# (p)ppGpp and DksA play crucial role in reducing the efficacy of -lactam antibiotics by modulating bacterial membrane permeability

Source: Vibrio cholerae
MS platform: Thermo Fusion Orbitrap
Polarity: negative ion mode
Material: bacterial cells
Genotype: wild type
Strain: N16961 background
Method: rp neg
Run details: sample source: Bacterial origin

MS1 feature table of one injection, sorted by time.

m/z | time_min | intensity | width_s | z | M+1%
256.0076 | 4.21 | 1.4e4 | 7 | - | -
99.0449 | 4.21 | 6.7e3 | 65 | - | -
147.9418 | 4.21 | 3.5e3 | 11 | - | -
216.8802 | 4.21 | 3.5e3 | 16 | - | -
192.9326 | 4.21 | 3.4e3 | 67 | - | -
469.9134 | 4.21 | 3.0e3 | 23 | - | -
185.0455 | 4.24 | 3.3e4 | 11 | - | -
117.9285 | 4.24 | 2.2e4 | 197 | - | -
560.1453 | 4.24 | 1.7e4 | 7 | 2 | 59
349.0266 | 4.24 | 1.5e4 | 11 | - | -
141.0556 | 4.24 | 1.1e4 | 7 | - | -
443.8656 | 4.24 | 1.1e4 | 23 | - | -
230.5299 | 4.24 | 5.8e3 | 7 | - | -
584.6758 | 4.24 | 5.7e3 | 25 | - | -
162.8933 | 4.24 | 3.9e3 | 58 | - | -
179.0350 | 4.24 | 3.3e3 | 11 | - | -
282.9411 | 4.24 | 2.9e3 | 16 | - | -
582.8815 | 4.24 | 2.8e3 | 14 | - | -
442.0527 | 4.27 | 2.2e4 | 9 | - | -
373.1732 | 4.27 | 5.7e3 | 7 | - | -
392.8685 | 4.27 | 4.1e3 | 21 | - | -
174.8281 | 4.27 | 3.8e3 | 64 | - | -
90.9925 | 4.30 | 2.2e4 | 27 | - | -
286.0393 | 4.30 | 1.5e4 | 9 | - | -
442.5545 | 4.30 | 4.3e3 | 19 | - | -
311.9438 | 4.30 | 4.0e3 | 23 | - | -
150.9467 | 4.30 | 3.8e3 | 21 | - | -
190.8585 | 4.30 | 3.5e3 | 18 | - | -
76.9878 | 4.30 | 3.0e3 | 25 | - | -
372.9023 | 4.30 | 2.8e3 | 16 | - | -
628.6369 | 4.33 | 2.3e4 | 5 | - | -
633.1105 | 4.33 | 2.1e4 | 7 | 2 | 96
614.6383 | 4.33 | 2.1e4 | 7 | 2 | 41
315.8335 | 4.33 | 1.6e4 | 46 | - | -
607.6431 | 4.33 | 1.5e4 | 7 | 2 | 53
317.8305 | 4.33 | 1.3e4 | 23 | - | -
625.6293 | 4.33 | 1.3e4 | 12 | - | -
621.1225 | 4.33 | 8.6e3 | 11 | 2 | 101
629.1382 | 4.33 | 7.4e3 | 11 | - | -
226.9093 | 4.33 | 5.7e3 | 37 | - | -
94.9948 | 4.33 | 5.3e3 | 90 | - | -
357.8731 | 4.33 | 4.9e3 | 23 | - | -
190.0179 | 4.36 | 1.3e4 | 80 | - | -
644.1014 | 4.36 | 6.3e3 | 16 | - | -
410.0683 | 4.39 | 2.3e4 | 5 | - | -
671.1491 | 4.39 | 2.1e4 | 11 | - | -
191.8550 | 4.39 | 1.7e4 | 69 | - | -
419.0156 | 4.39 | 1.2e4 | 7 | - | -
256.8221 | 4.39 | 4.1e3 | 14 | - | -
263.8558 | 4.39 | 3.7e3 | 19 | - | -
186.8976 | 4.42 | 6.2e3 | 25 | - | -
320.8644 | 4.42 | 3.7e3 | 30 | - | -
90.9953 | 4.45 | 1.3e4 | 27 | - | -
114.9897 | 4.45 | 7.0e3 | 108 | - | -
140.0351 | 4.45 | 3.2e3 | 23 | - | -
584.1742 | 4.48 | 1.4e4 | 14 | - | -
610.6298 | 4.48 | 5.2e3 | 27 | 2 | 81
125.0355 | 4.48 | 3.7e3 | 16 | - | -
258.9160 | 4.50 | 3.4e4 | 477 | - | -
446.0724 | 4.50 | 5.8e3 | 7 | - | -
147.9700 | 4.50 | 4.7e3 | 25 | - | -
468.5083 | 4.50 | 4.2e3 | 28 | - | -
192.9589 | 4.50 | 3.4e3 | 18 | - | -
227.9669 | 4.50 | 2.7e3 | 9 | - | -
409.0064 | 4.56 | 1.7e4 | 12 | - | -
172.8678 | 4.56 | 1.5e4 | 415 | - | -
286.1774 | 4.56 | 8.8e3 | 11 | - | -
383.0523 | 4.56 | 7.5e3 | 19 | - | -
766.1086 | 4.56 | 3.6e3 | 9 | - | -
365.8494 | 4.56 | 3.4e3 | 41 | - | -
130.9575 | 4.56 | 3.1e3 | 16 | - | -
159.9863 | 4.56 | 3.0e3 | 14 | - | -
186.9339 | 4.56 | 3.0e3 | 12 | - | -
102.9486 | 4.59 | 1.5e4 | 352 | - | -
350.9284 | 4.59 | 4.6e3 | 71 | - | -
582.8810 | 4.59 | 4.2e3 | 23 | - | -
95.0249 | 4.59 | 3.1e3 | 19 | - | -
179.0349 | 4.62 | 1.1e4 | 14 | - | -
511.8529 | 4.62 | 4.5e3 | 37 | - | -
450.1191 | 4.62 | 4.3e3 | 9 | - | -
88.0120 | 4.62 | 4.0e3 | 142 | - | -
403.8788 | 4.62 | 3.9e3 | 34 | - | -
547.8564 | 4.62 | 3.8e3 | 12 | - | -
225.9266 | 4.62 | 3.1e3 | 30 | - | -
197.8898 | 4.65 | 1.8e4 | 207 | - | -
78.9588 | 4.65 | 1.1e4 | 9 | - | -
163.9287 | 4.65 | 8.8e3 | 124 | - | -
396.8914 | 4.65 | 5.3e3 | 41 | - | -
263.9556 | 4.65 | 4.1e3 | 48 | - | -
90.7736 | 4.65 | 3.7e3 | 14 | - | -
92.0097 | 4.65 | 3.7e3 | 19 | - | -
240.9027 | 4.65 | 3.3e3 | 23 | - | -
602.6718 | 4.68 | 1.3e4 | 7 | - | -
524.1692 | 4.68 | 9.1e3 | 16 | - | -
128.8779 | 4.68 | 6.6e3 | 175 | - | -
193.0353 | 4.68 | 4.7e3 | 44 | - | -
228.9634 | 4.68 | 4.6e3 | 81 | - | -
320.9039 | 4.68 | 4.5e3 | 30 | - | -
426.0225 | 4.68 | 4.0e3 | 57 | - | -
324.9082 | 4.68 | 3.4e3 | 39 | - | -
433.8370 | 4.68 | 3.2e3 | 19 | - | -
302.9911 | 4.68 | 3.2e3 | 19 | - | -
74.0245 | 4.68 | 2.8e3 | 28 | - | -
341.9329 | 4.68 | 2.7e3 | 18 | - | -
92.0076 | 4.71 | 1.3e4 | 469 | - | -
191.9314 | 4.71 | 7.1e3 | 133 | - | -
223.9629 | 4.71 | 5.2e3 | 266 | - | -
430.9284 | 4.71 | 4.2e3 | 16 | - | -
155.0349 | 4.71 | 3.4e3 | 42 | - | -
76.9878 | 4.71 | 3.2e3 | 14 | - | -
207.9186 | 4.74 | 2.5e4 | 333 | - | -
392.8685 | 4.74 | 5.3e3 | 39 | - | -
531.8837 | 4.74 | 4.6e3 | 23 | - | -
148.9389 | 4.74 | 4.1e3 | 50 | - | -
258.8192 | 4.74 | 4.0e3 | 27 | - | -
262.9119 | 4.74 | 3.6e3 | 32 | - | -
150.9986 | 4.74 | 3.2e3 | 21 | - | -
372.9019 | 4.74 | 2.7e3 | 12 | - | -
561.5404 | 4.77 | 1.3e4 | 21 | 2 | 48
208.9363 | 4.77 | 4.8e3 | 30 | - | -
598.8540 | 4.77 | 4.7e3 | 32 | - | -
488.8287 | 4.77 | 4.6e3 | 39 | - | -
88.9879 | 4.77 | 4.1e3 | 11 | - | -
463.8962 | 4.77 | 4.0e3 | 25 | - | -
142.9750 | 4.77 | 3.8e3 | 25 | - | -
240.9110 | 4.77 | 3.3e3 | 11 | - | -
174.8648 | 4.77 | 3.0e3 | 12 | - | -
296.9475 | 4.77 | 2.5e3 | 34 | - | -
190.8586 | 4.77 | 2.3e3 | 7 | - | -
535.0848 | 4.80 | 3.3e4 | 12 | 2 | 38
170.8708 | 4.80 | 2.1e4 | 427 | - | -
258.1461 | 4.80 | 1.9e4 | 7 | - | -
588.6899 | 4.80 | 6.5e3 | 11 | - | -
114.9897 | 4.80 | 6.3e3 | 35 | - | -
285.0005 | 4.80 | 4.1e3 | 34 | - | -
391.8969 | 4.80 | 3.9e3 | 35 | - | -
297.9008 | 4.80 | 3.7e3 | 44 | - | -
249.9641 | 4.80 | 3.4e3 | 41 | - | -
296.8905 | 4.80 | 3.0e3 | 16 | - | -
282.9410 | 4.80 | 2.9e3 | 25 | - | -
352.0645 | 4.83 | 3.1e4 | 5 | - | -
686.1420 | 4.83 | 2.0e4 | 7 | - | -
210.9497 | 4.83 | 8.5e3 | 198 | - | -
587.9964 | 4.83 | 5.0e3 | 14 | - | -
112.0039 | 4.83 | 3.7e3 | 18 | - | -
472.1033 | 4.86 | 2.9e4 | 7 | - | -
259.1301 | 4.86 | 2.4e4 | 11 | - | -
153.0192 | 4.86 | 1.1e4 | 5 | - | -
203.0561 | 4.86 | 8.6e3 | 12 | - | -
401.8526 | 4.86 | 4.7e3 | 41 | - | -
159.9818 | 4.86 | 3.8e3 | 41 | - | -
148.9186 | 4.89 | 7.3e3 | 158 | - | -
288.9367 | 4.89 | 3.8e3 | 76 | - | -
162.9398 | 4.89 | 3.5e3 | 35 | - | -
110.9756 | 4.89 | 3.4e3 | 16 | - | -
186.9340 | 4.89 | 3.0e3 | 12 | - | -
320.8645 | 4.89 | 2.9e3 | 16 | - | -
354.0785 | 4.92 | 1.9e4 | 5 | - | -
88.0402 | 4.92 | 1.5e4 | 5 | - | -
172.9578 | 4.92 | 3.8e3 | 19 | - | -
460.8560 | 4.92 | 3.7e3 | 28 | - | -
163.0390 | 4.95 | 7.6e3 | 21 | - | -
174.8288 | 4.95 | 5.7e3 | 46 | - | -
197.8521 | 4.95 | 5.5e3 | 25 | - | -
653.2119 | 4.95 | 5.4e3 | 7 | - | -
212.8848 | 4.95 | 3.0e3 | 11 | - | -
495.1017 | 4.98 | 1.6e4 | 7 | - | -
159.1025 | 4.98 | 7.1e3 | 23 | - | -
201.8892 | 4.98 | 4.6e3 | 37 | - | -
188.8614 | 4.98 | 3.3e3 | 55 | - | -
199.0976 | 4.98 | 3.0e3 | 16 | - | -
325.8623 | 5.01 | 1.3e4 | 324 | - | -
157.0505 | 5.01 | 9.8e3 | 156 | - | -
143.0348 | 5.01 | 9.4e3 | 239 | - | -
530.8662 | 5.01 | 5.7e3 | 37 | - | -
255.0512 | 5.01 | 5.4e3 | 14 | - | -
224.9993 | 5.01 | 3.4e3 | 19 | - | -
379.9312 | 5.01 | 3.3e3 | 32 | - | -
254.9899 | 5.01 | 3.1e3 | 16 | - | -
217.8501 | 5.01 | 2.9e3 | 12 | - | -
244.9856 | 5.01 | 2.8e3 | 14 | - | -
303.8963 | 5.01 | 2.6e3 | 19 | - | -
316.1516 | 5.04 | 1.0e4 | 11 | - | -
520.9106 | 5.04 | 5.9e3 | 35 | - | -
330.1672 | 5.04 | 5.8e3 | 9 | - | -
164.9474 | 5.04 | 5.1e3 | 39 | - | -
118.9924 | 5.04 | 4.8e3 | 48 | - | -
208.9360 | 5.04 | 4.7e3 | 23 | - | -
112.0402 | 5.04 | 4.5e3 | 60 | - | -
562.0419 | 5.04 | 4.1e3 | 23 | - | -
307.8959 | 5.04 | 3.6e3 | 48 | - | -
159.9862 | 5.04 | 3.3e3 | 18 | - | -
124.0402 | 5.07 | 5.4e3 | 144 | - | -
325.9065 | 5.07 | 3.7e3 | 42 | - | -
112.0038 | 5.07 | 3.0e3 | 11 | - | -
454.0317 | 5.09 | 1.5e4 | 9 | - | -
136.8630 | 5.09 | 1.1e4 | 30 | - | -
544.2265 | 5.09 | 7.1e3 | 7 | - | -
91.2347 | 5.09 | 6.6e3 | 14 | - | -
111.0086 | 5.09 | 3.7e3 | 67 | - | -
